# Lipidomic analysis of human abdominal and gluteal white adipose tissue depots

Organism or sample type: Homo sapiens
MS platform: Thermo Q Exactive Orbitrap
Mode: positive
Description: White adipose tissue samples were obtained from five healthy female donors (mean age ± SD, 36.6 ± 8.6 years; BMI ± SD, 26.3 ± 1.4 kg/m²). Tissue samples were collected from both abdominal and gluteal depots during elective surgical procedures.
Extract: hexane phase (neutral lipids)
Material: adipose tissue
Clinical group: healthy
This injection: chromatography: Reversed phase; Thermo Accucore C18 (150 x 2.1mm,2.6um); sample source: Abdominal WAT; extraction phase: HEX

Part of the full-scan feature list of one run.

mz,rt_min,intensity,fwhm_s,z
780.6718,13.79,4.6e5,16,1
752.6406,13.79,4.3e5,51,1
300.2902,13.79,4.3e5,402,1
428.4260,13.79,3.7e5,13,-
657.5881,13.79,3.4e5,11,-
806.6877,13.79,2.9e5,27,1
343.2958,13.79,2.7e5,463,-
747.5559,13.79,2.3e5,13,-
778.6564,13.79,2.2e5,54,1
922.7719,13.79,2.2e5,16,-
637.3064,13.79,1.8e5,269,-
337.2740,13.79,1.7e5,13,-
750.6255,13.79,1.6e5,97,-
655.3363,13.79,1.6e5,78,-
718.5980,13.79,1.5e5,16,-
630.6191,13.79,1.5e5,21,-
433.3323,13.79,1.3e5,94,-
388.3428,13.79,1.2e5,158,-
370.1292,13.79,1.1e5,265,-
257.1903,13.79,1.1e5,21,-
573.4920,13.79,1.1e5,51,-
713.6114,13.79,1.1e5,30,-
288.2537,13.79,1.0e5,32,-
425.3661,13.79,9.5e4,152,-
709.5395,13.84,9.1e5,13,1
371.3163,13.84,8.1e5,394,1
735.5543,13.84,7.8e5,13,1
646.6151,13.84,5.6e5,11,1
725.5135,13.84,3.6e5,13,-
758.6297,13.84,3.4e5,11,-
626.5732,13.84,3.3e5,13,-
481.4739,13.84,3.2e5,11,-
751.5288,13.84,2.7e5,16,-
631.5287,13.84,2.4e5,13,-
314.1473,13.84,1.9e5,381,-
476.3299,13.84,1.4e5,116,-
459.3030,13.84,1.1e5,38,-
851.7188,13.84,1.1e5,16,-
820.7028,13.84,9.7e4,16,-
315.2536,13.84,9.2e4,96,-
879.7463,13.84,8.8e4,22,-
289.2741,13.84,8.6e4,29,-
319.2848,13.84,8.0e4,24,-
948.7877,13.84,7.6e4,19,-
832.7041,13.88,2.4e5,16,-
392.2654,13.88,1.0e5,187,-
304.1547,13.88,8.3e4,38,-
792.6723,13.93,8.9e5,24,1
600.5717,13.93,5.0e5,13,-
726.6249,13.93,3.6e5,35,1
837.6596,13.93,1.5e5,11,-
483.3423,13.93,1.1e5,81,-
326.2331,13.93,9.9e4,249,-
797.6275,13.97,7.2e5,19,1
409.3319,13.97,3.7e5,16,-
549.4886,13.97,2.8e5,16,-
850.7161,13.97,1.9e5,30,-
813.6020,13.97,1.5e5,11,-
538.3990,13.97,1.0e5,78,-
546.8323,13.97,1.0e5,86,-
252.9976,13.97,8.5e4,24,-
824.6994,14.02,1.1e5,22,-
270.2149,14.02,7.7e4,29,-
766.6564,14.06,1.3e6,24,1
732.6141,14.06,1.3e6,30,1
771.6117,14.06,1.1e6,19,1
737.5700,14.06,7.6e5,27,1
787.5855,14.06,2.2e5,24,1
753.5450,14.06,2.2e5,14,-
381.3003,14.06,2.1e5,27,-
876.7346,14.06,1.4e5,49,-
269.2266,14.06,1.2e5,13,-
261.1115,14.06,8.7e4,54,-
415.1063,14.06,8.4e4,30,-
657.5824,14.11,9.2e5,22,1
745.5956,14.11,4.3e5,22,1
900.8031,14.11,1.4e5,322,-
571.4615,14.11,9.6e4,100,-
372.1365,14.11,9.5e4,16,-
259.1909,14.11,9.1e4,241,-
427.8472,14.11,8.8e4,76,-
720.6131,14.15,3.6e5,14,1
523.4740,14.15,2.1e5,11,-
902.7476,14.15,1.6e5,60,1
422.3270,14.15,1.4e5,249,-
514.4107,14.15,1.3e5,260,-
628.4992,14.15,1.2e5,11,-
256.2640,14.15,1.1e5,268,-
298.2462,14.15,1.1e5,54,-
429.2407,14.20,8.3e5,81,1
740.6407,14.20,6.0e5,22,1
383.3159,14.20,4.3e5,22,-
407.3158,14.20,4.3e5,13,-
575.5035,14.20,2.9e5,19,-
755.6555,14.20,2.8e5,13,-
777.6389,14.20,2.3e5,11,-
356.2888,14.20,1.6e5,46,-
709.5158,14.20,1.6e5,118,-
821.7439,14.20,1.5e5,319,-
637.9717,14.20,1.3e5,92,-
296.2307,14.20,1.3e5,351,-
593.9455,14.20,1.3e5,86,-
905.8367,14.20,1.3e5,319,-
265.2167,14.20,1.3e5,322,-
464.8955,14.20,1.2e5,244,-
652.5531,14.20,1.1e5,19,-
253.1802,14.20,9.9e4,30,-
446.3485,14.20,8.5e4,41,-
476.3588,14.20,7.9e4,35,-
626.5736,14.24,2.7e5,11,-
681.4226,14.24,2.5e5,19,1
760.6441,14.24,1.4e5,27,-
372.1667,14.24,1.1e5,67,-
300.2174,14.24,1.0e5,41,-
682.4898,14.24,9.7e4,67,-
847.7608,14.24,9.7e4,13,-
317.1155,14.24,9.0e4,43,-
739.6280,14.24,8.2e4,16,-
333.3004,14.24,7.8e4,49,-
585.5287,14.24,7.8e4,24,-
432.3328,14.24,7.7e4,38,-
928.7623,14.29,1.7e5,35,1
920.7568,14.29,1.2e5,41,-
858.7188,14.29,1.1e5,14,-
396.9074,14.29,1.0e5,51,-
319.2847,14.29,9.7e4,35,-
377.3267,14.29,9.2e4,49,-
561.1107,14.29,7.4e4,16,-
385.8735,14.29,7.4e4,19,-
351.0998,14.33,2.3e5,89,-
729.5196,14.33,1.9e5,35,-
615.9585,14.33,1.1e5,35,-
284.9107,14.38,7.9e4,43,-
782.5840,14.42,8.5e5,14,1
765.5570,14.42,5.5e5,14,-
787.5391,14.42,4.5e5,14,1
260.9929,14.42,2.9e5,11,-
559.5181,14.42,1.2e5,118,-
642.5681,14.47,1.0e6,16,1
756.6146,14.47,8.4e5,13,1
761.5702,14.47,5.4e5,13,1
663.4963,14.47,1.4e5,11,-
393.2991,14.51,5.6e5,137,-
441.2984,14.51,3.7e5,121,-
369.8884,14.51,1.7e5,335,-
789.6004,14.51,1.3e5,40,-
336.1292,14.56,1.5e5,83,-
429.2613,14.56,8.9e4,19,-
372.1367,14.56,8.5e4,32,-
712.6082,14.56,8.3e4,21,-
694.5995,14.60,1.2e6,22,1
699.5550,14.60,7.9e5,19,1
715.5290,14.60,1.8e5,19,-
721.6187,14.60,1.2e5,24,-
302.1448,14.65,1.8e5,140,-
725.5700,14.65,1.6e5,35,-
673.5393,14.69,1.6e6,16,1
666.6048,14.69,3.9e5,16,1
689.5136,14.69,3.5e5,13,-
671.5611,14.69,3.1e5,16,-
425.2156,14.69,2.2e5,196,-
415.2732,14.69,1.8e5,132,-
442.3022,14.69,1.2e5,76,-
349.0607,14.69,1.1e5,46,-
417.3464,14.69,1.0e5,57,-
455.3145,14.69,8.1e4,27,-
570.4380,14.69,8.0e4,22,-
642.5328,14.69,7.7e4,16,-
787.6413,14.74,1.4e5,35,-
837.6596,14.74,1.3e5,32,-
709.8261,14.74,7.7e4,30,-
452.2350,14.74,7.5e4,24,-
299.1106,14.78,2.2e5,210,-
385.2106,14.78,1.2e5,86,-
508.5465,14.83,2.5e5,11,-
670.5625,14.83,8.9e4,51,-
288.2539,14.83,7.9e4,30,-
394.3024,14.87,1.4e5,81,-
536.1668,14.87,1.1e5,35,-
858.7215,14.87,9.5e4,16,-
364.3427,14.87,9.5e4,265,-
415.1067,14.87,8.8e4,35,-
863.6753,14.87,8.2e4,43,-
654.6173,14.92,1.0e6,13,1
758.6304,14.92,6.7e5,16,1
638.6572,14.92,5.6e5,13,1
763.5858,14.92,4.6e5,16,1
826.7142,14.92,1.3e5,22,-
744.6147,14.96,1.6e6,16,1
749.5701,14.96,7.5e5,16,1
839.6741,14.96,6.8e5,43,1
765.5449,14.96,3.1e5,16,1
341.3055,14.96,3.0e5,370,-
634.6145,14.96,2.1e5,11,-
659.4823,14.96,1.4e5,89,-
773.6517,14.96,1.3e5,14,-
552.1979,14.96,8.3e4,41,-
304.1548,15.01,9.8e4,40,-
718.5990,15.05,9.8e5,13,1
834.7193,15.05,7.5e5,48,1
